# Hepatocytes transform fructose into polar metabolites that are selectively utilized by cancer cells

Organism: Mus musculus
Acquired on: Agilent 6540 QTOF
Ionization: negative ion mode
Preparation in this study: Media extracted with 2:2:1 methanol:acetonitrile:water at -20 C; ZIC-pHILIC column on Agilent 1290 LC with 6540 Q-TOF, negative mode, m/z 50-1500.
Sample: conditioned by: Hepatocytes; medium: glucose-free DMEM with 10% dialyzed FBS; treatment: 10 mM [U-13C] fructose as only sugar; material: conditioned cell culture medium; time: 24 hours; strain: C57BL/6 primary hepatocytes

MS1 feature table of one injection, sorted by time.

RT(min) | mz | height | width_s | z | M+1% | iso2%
10.92 | 210.992 | 1.3e3 | 11 | - | - | -
10.92 | 274.920 | 8.6e2 | 7 | - | - | -
10.92 | 372.971 | 8.0e2 | 10 | - | - | -
10.94 | 270.032 | 2.1e3 | 9 | - | - | -
10.94 | 241.002 | 1.1e3 | 28 | - | - | -
10.94 | 58.030 | 7.6e2 | 136 | - | - | -
10.95 | 330.911 | 1.6e3 | 21 | - | - | -
10.95 | 482.106 | 7.6e2 | 12 | - | - | -
10.97 | 175.960 | 1.2e3 | 10 | - | - | -
10.97 | 182.995 | 9.3e2 | 44 | - | - | -
10.97 | 166.983 | 6.9e2 | 10 | - | - | -
10.99 | 203.057 | 8.2e2 | 17 | - | - | -
11.00 | 98.967 | 1.7e3 | 42 | - | - | -
11.00 | 325.184 | 7.0e2 | 23 | - | - | -
11.02 | 392.876 | 8.0e2 | 6 | - | - | -
11.02 | 128.039 | 7.4e2 | 14 | - | - | -
11.02 | 256.943 | 7.2e2 | 6 | - | - | -
11.04 | 683.273 | 1.2e3 | 50 | - | - | -
11.04 | 180.994 | 8.5e2 | 8 | - | - | -
11.05 | 176.961 | 1.3e3 | 29 | - | - | -
11.07 | 439.100 | 2.3e3 | 9 | 1 | 35 | -
11.07 | 330.910 | 1.2e3 | 9 | - | - | -
11.07 | 210.983 | 1.1e3 | 12 | - | - | -
11.07 | 156.946 | 8.7e2 | 14 | - | - | -
11.09 | 494.972 | 8.9e2 | 73 | - | - | -
11.10 | 328.911 | 1.7e3 | 34 | - | - | -
11.12 | 177.005 | 1.8e3 | 29 | - | - | -
11.12 | 348.876 | 1.5e3 | 24 | - | - | -
11.12 | 230.989 | 1.3e3 | 11 | - | - | -
11.12 | 570.852 | 7.1e2 | 37 | - | - | -
11.12 | 106.005 | 7.0e2 | 50 | - | - | -
11.12 | 180.999 | 7.0e2 | 6 | - | - | -
11.14 | 490.970 | 1.3e3 | 30 | - | - | -
11.15 | 438.966 | 1.3e3 | 22 | - | - | -
11.15 | 193.029 | 1.2e3 | 39 | - | - | -
11.15 | 256.942 | 8.4e2 | 11 | - | - | -
11.19 | 216.975 | 9.3e2 | 5 | - | - | -
11.19 | 290.994 | 7.4e2 | 6 | - | - | -
11.20 | 194.932 | 1.1e3 | 23 | - | - | -
11.22 | 149.011 | 1.9e3 | 52 | - | - | -
11.22 | 338.975 | 1.8e3 | 42 | - | - | -
11.22 | 438.972 | 1.3e3 | 51 | - | - | -
11.24 | 368.061 | 2.0e3 | 10 | - | - | -
11.24 | 118.999 | 1.8e3 | 50 | - | - | -
11.24 | 488.968 | 9.6e2 | 59 | - | - | -
11.25 | 429.093 | 1.4e3 | 11 | - | - | -
11.25 | 207.999 | 1.2e3 | 13 | - | - | -
11.25 | 150.998 | 1.2e3 | 17 | - | - | -
11.27 | 388.972 | 1.4e3 | 35 | - | - | -
11.27 | 207.996 | 1.4e3 | 6 | - | - | -
11.27 | 330.913 | 9.8e2 | 4 | - | - | -
11.27 | 128.036 | 9.1e2 | 30 | - | - | -
11.27 | 602.049 | 8.6e2 | 7 | - | - | -
11.27 | 213.016 | 8.3e2 | 11 | - | - | -
11.27 | 799.000 | 7.7e2 | 10 | - | - | -
11.27 | 447.063 | 7.5e2 | 7 | - | - | -
11.27 | 166.985 | 7.4e2 | 9 | - | - | -
11.29 | 193.032 | 1.1e3 | 25 | - | - | -
11.29 | 777.017 | 9.5e2 | 10 | - | - | -
11.29 | 104.001 | 8.0e2 | 66 | - | - | -
11.29 | 180.993 | 8.0e2 | 15 | - | - | -
11.29 | 623.035 | 7.1e2 | 8 | - | - | -
11.30 | 198.995 | 1.3e3 | 25 | - | - | -
11.30 | 407.129 | 7.3e2 | 10 | - | - | -
11.32 | 173.007 | 1.2e3 | 28 | - | - | -
11.32 | 438.968 | 1.1e3 | 26 | - | - | -
11.33 | 210.979 | 1.1e3 | 11 | - | - | -
11.33 | 117.956 | 7.2e2 | 42 | - | - | -
11.33 | 351.319 | 6.8e2 | 6 | - | - | -
11.35 | 330.909 | 1.2e3 | 5 | - | - | -
11.35 | 111.007 | 8.7e2 | 49 | - | - | -
11.37 | 177.006 | 2.2e3 | 16 | - | - | -
11.38 | 538.104 | 2.3e3 | 10 | - | - | -
11.40 | 324.979 | 2.4e3 | 17 | - | - | -
11.40 | 191.135 | 1.4e3 | 6 | - | - | -
11.40 | 280.989 | 1.3e3 | 57 | - | - | -
11.40 | 193.026 | 1.3e3 | 14 | - | - | -
11.40 | 78.960 | 7.3e2 | 46 | - | - | -
11.42 | 105.939 | 1.5e3 | 43 | - | - | -
11.42 | 168.990 | 1.1e3 | 13 | - | - | -
11.42 | 210.982 | 9.7e2 | 16 | - | - | -
11.43 | 120.996 | 2.4e3 | 37 | - | - | -
11.43 | 264.954 | 7.1e2 | 6 | - | - | -
11.45 | 338.979 | 1.7e3 | 7 | - | - | -
11.45 | 328.908 | 1.7e3 | 22 | - | - | -
11.45 | 147.031 | 1.0e3 | 12 | - | - | -
11.45 | 103.999 | 7.0e2 | 20 | - | - | -
11.45 | 142.016 | 6.9e2 | 15 | - | - | -
11.47 | 116.975 | 2.8e3 | 9 | - | - | -
11.47 | 140.984 | 1.6e3 | 38 | - | - | -
11.47 | 392.880 | 1.1e3 | 29 | - | - | -
11.47 | 351.313 | 8.8e2 | 17 | - | - | -
11.47 | 240.997 | 7.9e2 | 22 | - | - | -
11.48 | 207.020 | 1.5e3 | 26 | - | - | -
11.48 | 150.987 | 1.3e3 | 7 | - | - | -
11.48 | 210.978 | 1.0e3 | 8 | - | - | -
11.50 | 274.920 | 1.6e3 | 10 | - | - | -
11.50 | 209.030 | 1.2e3 | 10 | - | - | -
11.50 | 330.908 | 1.1e3 | 6 | - | - | -
11.50 | 194.871 | 7.5e2 | 26 | - | - | -
11.52 | 215.055 | 1.3e3 | 9 | - | - | -
11.52 | 746.812 | 8.9e2 | 6 | - | - | -
11.53 | 348.873 | 1.4e3 | 28 | - | - | -
11.53 | 158.995 | 1.1e3 | 43 | - | - | -
11.53 | 746.822 | 8.3e2 | 23 | - | - | -
11.53 | 570.853 | 8.1e2 | 19 | - | - | -
11.53 | 111.010 | 7.3e2 | 6 | - | - | -
11.55 | 200.955 | 7.9e2 | 7 | - | - | -
11.57 | 324.982 | 2.0e3 | 8 | - | - | -
11.58 | 372.906 | 1.7e3 | 58 | - | - | -
11.60 | 105.937 | 1.1e3 | 39 | - | - | -
11.60 | 114.936 | 9.5e2 | 15 | - | - | -
11.63 | 150.998 | 1.1e3 | 37 | - | - | -
11.63 | 488.972 | 7.6e2 | 9 | - | - | -
11.65 | 283.265 | 1.1e3 | 6 | - | - | -
11.67 | 203.940 | 8.5e2 | 7 | - | - | -
11.67 | 486.943 | 6.8e2 | 14 | - | - | -
11.70 | 283.270 | 1.0e3 | 6 | - | - | -
11.72 | 403.835 | 1.4e3 | 6 | - | - | -
11.72 | 180.992 | 8.8e2 | 34 | - | - | -
11.72 | 258.879 | 8.2e2 | 15 | - | - | -
11.72 | 226.878 | 7.5e2 | 20 | - | - | -
11.72 | 488.966 | 7.0e2 | 6 | - | - | -
11.73 | 198.927 | 1.2e3 | 14 | - | - | -
11.73 | 564.843 | 1.2e3 | 26 | - | - | -
11.73 | 197.083 | 8.4e2 | 8 | - | - | -
11.75 | 214.941 | 2.6e3 | 29 | 1 | 15 | -
11.75 | 550.839 | 2.5e3 | 16 | - | - | -
11.75 | 611.152 | 2.4e3 | 11 | 1 | 38 | 45
11.75 | 588.805 | 2.2e3 | 14 | - | - | -
11.75 | 86.976 | 1.9e3 | 22 | - | - | -
11.75 | 590.800 | 1.3e3 | 15 | - | - | -
11.75 | 358.912 | 1.2e3 | 8 | - | - | -
11.75 | 646.838 | 9.8e2 | 10 | - | - | -
11.75 | 60.994 | 8.5e2 | 12 | - | - | -
11.75 | 486.853 | 7.9e2 | 10 | - | - | -
11.75 | 263.893 | 7.7e2 | 25 | - | - | -
11.75 | 472.864 | 7.0e2 | 10 | - | - | -
11.75 | 386.050 | 7.0e2 | 10 | - | - | -
11.77 | 370.897 | 2.5e3 | 11 | - | - | -
11.77 | 1230.750 | 2.5e3 | 12 | - | - | -
11.77 | 414.836 | 2.1e3 | 19 | 1 | 23 | -
11.77 | 403.838 | 1.9e3 | 7 | - | - | -
11.77 | 388.876 | 1.8e3 | 22 | - | - | -
11.77 | 97.962 | 1.7e3 | 8 | - | - | -
11.77 | 374.881 | 1.2e3 | 21 | - | - | -
11.77 | 79.959 | 1.2e3 | 9 | - | - | -
11.77 | 1142.769 | 1.2e3 | 22 | - | - | -
11.77 | 787.115 | 8.3e2 | 10 | 1 | 44 | -
11.77 | 310.879 | 7.5e2 | 11 | - | - | -
11.77 | 305.076 | 7.2e2 | 8 | - | - | -
11.77 | 800.827 | 7.2e2 | 7 | - | - | -
11.78 | 470.872 | 1.9e3 | 11 | - | - | -
11.78 | 230.917 | 1.5e3 | 21 | - | - | -
11.78 | 1406.716 | 1.5e3 | 13 | 1 | 27 | -
11.78 | 740.802 | 8.0e2 | 16 | - | - | -
11.78 | 305.071 | 7.4e2 | 10 | - | - | -
11.80 | 294.907 | 2.1e3 | 8 | - | - | -
11.80 | 252.940 | 2.0e3 | 38 | - | - | -
11.80 | 579.805 | 1.4e3 | 18 | - | - | -
11.80 | 592.795 | 1.1e3 | 11 | - | - | -
11.80 | 1076.769 | 9.7e2 | 47 | - | - | -
11.82 | 256.881 | 9.5e2 | 30 | - | - | -
11.82 | 346.877 | 7.5e2 | 9 | - | - | -
11.82 | 236.948 | 6.8e2 | 5 | - | - | -
11.83 | 416.836 | 1.5e3 | 18 | - | - | -
11.83 | 129.019 | 8.9e2 | 7 | - | - | -
11.85 | 388.969 | 1.6e3 | 19 | - | - | -
11.85 | 534.871 | 7.2e2 | 12 | - | - | -
11.87 | 254.887 | 1.4e3 | 31 | - | - | -
11.87 | 212.915 | 1.2e3 | 44 | - | - | -
11.87 | 264.956 | 9.8e2 | 35 | - | - | -
11.87 | 290.991 | 8.5e2 | 31 | - | - | -
11.88 | 173.012 | 2.8e3 | 18 | - | - | -
11.88 | 314.948 | 1.7e3 | 5 | - | - | -
11.88 | 966.803 | 1.5e3 | 30 | - | - | -
11.88 | 230.988 | 1.2e3 | 46 | - | - | -
11.88 | 358.911 | 1.2e3 | 29 | - | - | -
11.88 | 193.028 | 1.0e3 | 12 | - | - | -
11.88 | 174.012 | 7.4e2 | 12 | - | - | -
11.90 | 160.941 | 1.3e3 | 8 | - | - | -
11.90 | 105.968 | 8.4e2 | 23 | - | - | -
11.92 | 142.923 | 7.4e2 | 50 | - | - | -
11.92 | 90.973 | 7.4e2 | 17 | - | - | -
11.93 | 514.940 | 1.1e3 | 22 | - | - | -
11.93 | 224.879 | 8.0e2 | 6 | - | - | -
11.95 | 977.789 | 8.1e2 | 23 | - | - | -
11.95 | 995.835 | 7.7e2 | 11 | - | - | -
11.95 | 168.989 | 7.1e2 | 23 | - | - | -
11.97 | 282.985 | 7.7e2 | 7 | - | - | -
11.97 | 184.989 | 7.2e2 | 6 | - | - | -
11.98 | 200.957 | 1.7e3 | 47 | - | - | -
11.98 | 403.837 | 1.3e3 | 27 | - | - | -
11.98 | 129.019 | 8.9e2 | 11 | - | - | -
12.00 | 1065.772 | 8.0e2 | 23 | - | - | -
12.02 | 283.268 | 1.4e3 | 48 | - | - | -
12.02 | 346.870 | 1.2e3 | 7 | - | - | -
12.02 | 889.809 | 9.4e2 | 31 | - | - | -
12.02 | 203.941 | 8.7e2 | 21 | - | - | -
12.02 | 995.819 | 7.1e2 | 7 | - | - | -
